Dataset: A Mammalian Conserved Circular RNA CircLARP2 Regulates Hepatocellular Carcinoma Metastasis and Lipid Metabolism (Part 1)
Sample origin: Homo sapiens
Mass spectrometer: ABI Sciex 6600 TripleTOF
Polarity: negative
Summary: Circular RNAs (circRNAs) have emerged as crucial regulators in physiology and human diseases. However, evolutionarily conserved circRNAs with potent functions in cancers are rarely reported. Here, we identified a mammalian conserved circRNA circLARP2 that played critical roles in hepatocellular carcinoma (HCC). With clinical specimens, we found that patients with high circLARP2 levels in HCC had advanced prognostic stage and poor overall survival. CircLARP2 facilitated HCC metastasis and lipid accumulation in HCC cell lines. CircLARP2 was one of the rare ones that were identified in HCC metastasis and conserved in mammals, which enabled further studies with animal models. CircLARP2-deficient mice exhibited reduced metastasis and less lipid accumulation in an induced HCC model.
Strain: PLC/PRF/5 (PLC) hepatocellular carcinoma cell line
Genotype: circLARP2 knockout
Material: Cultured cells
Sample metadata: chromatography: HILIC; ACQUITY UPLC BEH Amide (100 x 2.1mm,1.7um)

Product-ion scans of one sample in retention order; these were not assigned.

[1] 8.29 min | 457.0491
105.996 / 50, 128.033 / 50, 143.049 / 25, 175.018 / 75, 179.043 / 25, 185.038 / 25, 226.086 / 50, 254.079 / 50, 272.079 / 75, 272.100 / 75, 304.060 / 100, 306.075 / 25, 359.119 / 75

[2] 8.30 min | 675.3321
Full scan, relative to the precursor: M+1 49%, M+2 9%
122.977 / 3, 168.040 / 3, 280.038 / 3, 370.009 / 3, 559.328 / 7, 560.296 / 14, 561.297 / 3, 657.273 / 3, 657.305 / 7, 675.339 / 100

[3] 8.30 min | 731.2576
122.981 / 20, 168.038 / 60, 202.942 / 20, 262.029 / 20, 280.047 / 40, 294.054 / 20, 306.055 / 80, 306.065 / 80, 351.115 / 40, 445.068 / 20, 445.086 / 100, 548.047 / 20, 628.153 / 100, 675.313 / 40

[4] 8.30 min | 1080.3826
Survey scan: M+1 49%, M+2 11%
96.961 / 6, 280.031 / 6, 306.041 / 6, 445.089 / 6, 988.953 / 6, 989.908 / 6, 1080.375 / 100

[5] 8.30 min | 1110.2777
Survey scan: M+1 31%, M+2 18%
194.945 / 25, 280.031 / 10, 646.163 / 10, 646.188 / 10, 726.110 / 10, 726.129 / 10, 744.110 / 17, 744.141 / 39, 811.246 / 10, 829.238 / 37, 909.212 / 25, 927.223 / 97, 928.190 / 10, 1012.310 / 100

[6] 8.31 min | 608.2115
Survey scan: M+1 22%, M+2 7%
59.015 / 19, 122.985 / 6, 168.042 / 100, 242.078 / 64, 243.085 / 4, 304.060 / 4, 306.051 / 4, 424.971 / 4, 425.069 / 6, 445.080 / 4

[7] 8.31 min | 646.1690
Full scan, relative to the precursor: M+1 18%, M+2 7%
78.958 / 6, 96.969 / 100, 168.045 / 16, 242.074 / 5, 280.038 / 99, 463.102 / 6

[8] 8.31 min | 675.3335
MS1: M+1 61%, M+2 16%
96.972 / 93, 280.033 / 100, 308.980 / 18, 560.289 / 9, 675.339 / 69

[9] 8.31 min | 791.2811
59.018 / 6, 78.960 / 10, 122.985 / 6, 168.047 / 26, 202.954 / 6, 242.078 / 100, 280.043 / 10, 306.046 / 28, 351.104 / 10, 425.078 / 13, 445.092 / 30, 548.185 / 10, 628.164 / 66, 672.180 / 10

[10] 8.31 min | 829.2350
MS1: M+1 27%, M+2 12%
96.970 / 15, 242.087 / 5, 280.036 / 100, 463.090 / 10, 628.171 / 10, 646.160 / 30

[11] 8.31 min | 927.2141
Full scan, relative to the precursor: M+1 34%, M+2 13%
176.932 / 15, 176.944 / 11, 194.951 / 58, 280.038 / 100, 360.001 / 11, 378.003 / 18, 463.093 / 11, 543.062 / 11, 561.078 / 11, 628.142 / 11, 646.171 / 49, 744.133 / 45, 829.185 / 15, 829.234 / 44

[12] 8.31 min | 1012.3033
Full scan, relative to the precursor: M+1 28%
96.969 / 8, 194.940 / 5, 280.033 / 38, 463.102 / 5, 628.153 / 18, 646.160 / 40, 646.217 / 5, 811.218 / 32, 812.222 / 5, 829.242 / 100, 830.238 / 15, 830.262 / 8, 1012.302 / 58

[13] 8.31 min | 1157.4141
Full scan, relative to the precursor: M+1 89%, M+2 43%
280.028 / 30, 425.075 / 15, 628.157 / 30, 646.178 / 45, 811.202 / 15, 829.193 / 15, 829.214 / 30, 914.304 / 15, 994.259 / 100, 994.298 / 60, 1012.288 / 30, 1038.311 / 30, 1097.392 / 82, 1097.420 / 87

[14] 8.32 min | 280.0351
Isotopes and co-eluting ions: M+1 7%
78.960 / 62, 96.973 / 100

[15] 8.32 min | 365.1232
78.958 / 62, 96.970 / 100

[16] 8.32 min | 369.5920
76.001 / 33, 78.955 / 33, 99.058 / 33, 114.051 / 67, 125.072 / 33, 128.037 / 100, 143.039 / 33, 167.047 / 67, 168.047 / 33, 169.054 / 33, 171.077 / 67, 171.086 / 33, 179.041 / 33, 210.084 / 33

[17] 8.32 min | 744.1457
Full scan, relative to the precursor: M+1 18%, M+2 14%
78.959 / 7, 96.972 / 10, 176.934 / 32, 194.949 / 100, 280.038 / 60, 378.009 / 17, 463.092 / 7, 561.057 / 7, 561.087 / 10

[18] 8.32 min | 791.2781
78.963 / 14, 96.968 / 9, 168.044 / 34, 176.942 / 9, 194.939 / 14, 202.958 / 9, 242.083 / 100, 243.081 / 14, 280.038 / 18, 306.053 / 49, 351.101 / 9, 445.083 / 24, 548.182 / 14, 628.170 / 73

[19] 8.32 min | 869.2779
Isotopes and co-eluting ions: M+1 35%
122.985 / 2, 242.078 / 8, 306.048 / 6, 548.178 / 2, 628.135 / 4, 628.170 / 4, 707.238 / 4, 869.266 / 100

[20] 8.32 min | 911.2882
179.056 / 15, 280.038 / 15, 323.088 / 15, 341.105 / 30, 485.151 / 23, 503.151 / 15, 565.038 / 38, 668.157 / 15, 748.083 / 15, 827.268 / 48, 827.317 / 15, 851.228 / 30, 869.283 / 30, 911.285 / 100

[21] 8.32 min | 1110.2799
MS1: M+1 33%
176.934 / 7, 194.943 / 11, 378.006 / 7, 726.109 / 7, 744.145 / 14, 811.205 / 7, 829.234 / 14, 829.270 / 14, 869.233 / 11, 909.187 / 11, 927.197 / 48, 1012.292 / 75, 1013.281 / 11, 1110.290 / 100

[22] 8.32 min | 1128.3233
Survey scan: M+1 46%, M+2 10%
96.969 / 1, 194.943 / 3, 869.291 / 1, 927.176 / 1, 929.273 / 1, 929.303 / 3, 930.293 / 1, 1012.283 / 1, 1012.328 / 3, 1110.262 / 3, 1110.300 / 3, 1124.678 / 1, 1128.328 / 100

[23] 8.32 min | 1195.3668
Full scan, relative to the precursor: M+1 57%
96.970 / 3, 280.024 / 3, 646.174 / 4, 811.185 / 3, 811.205 / 3, 829.226 / 7, 994.227 / 4, 994.285 / 16, 994.303 / 18, 1012.292 / 41, 1128.290 / 4, 1128.328 / 4, 1177.375 / 4, 1195.360 / 100

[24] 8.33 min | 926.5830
176.930 / 34, 194.945 / 100, 280.028 / 46, 378.006 / 46, 467.144 / 23, 561.071 / 34, 628.139 / 23, 646.160 / 63, 646.185 / 57, 744.091 / 23, 744.145 / 74, 829.234 / 46, 829.266 / 23, 829.282 / 23

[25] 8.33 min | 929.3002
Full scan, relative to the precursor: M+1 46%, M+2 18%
96.973 / 4, 179.058 / 4, 194.951 / 4, 280.031 / 7, 485.160 / 22, 503.163 / 7, 648.165 / 7, 746.147 / 7, 827.272 / 34, 869.266 / 100, 870.252 / 11, 911.289 / 70, 912.282 / 11, 926.564 / 7

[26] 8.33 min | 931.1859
280.047 / 28, 486.157 / 28, 487.149 / 28, 547.034 / 41, 565.055 / 41, 748.109 / 69, 827.256 / 28, 829.286 / 41, 869.274 / 41, 870.281 / 41, 871.285 / 100, 911.285 / 28, 911.332 / 28, 913.263 / 41

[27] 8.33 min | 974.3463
242.078 / 35, 306.046 / 35, 628.139 / 69, 672.180 / 35, 731.226 / 35, 731.260 / 52, 791.271 / 35, 811.217 / 100, 811.257 / 35, 855.221 / 35, 911.277 / 35, 913.280 / 35, 914.304 / 69, 974.346 / 35

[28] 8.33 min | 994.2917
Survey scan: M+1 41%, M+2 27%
553.128 / 15, 628.125 / 31, 628.167 / 62, 791.283 / 15, 811.161 / 15, 811.177 / 31, 811.209 / 100, 812.202 / 31, 812.230 / 15, 869.237 / 15, 914.321 / 15

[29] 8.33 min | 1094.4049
811.193 / 6, 811.225 / 6, 851.174 / 6, 911.162 / 11, 911.196 / 6, 931.137 / 6, 931.189 / 11, 933.295 / 6, 975.188 / 6, 994.267 / 6, 1034.254 / 17, 1034.281 / 22, 1035.244 / 11, 1094.401 / 100

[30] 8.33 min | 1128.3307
96.968 / 1, 811.233 / 1, 869.270 / 1, 911.311 / 1, 929.265 / 1, 929.290 / 1, 929.329 / 1, 1094.391 / 1, 1094.428 / 1, 1110.309 / 1, 1124.729 / 1, 1124.767 / 1, 1124.800 / 1, 1128.323 / 100
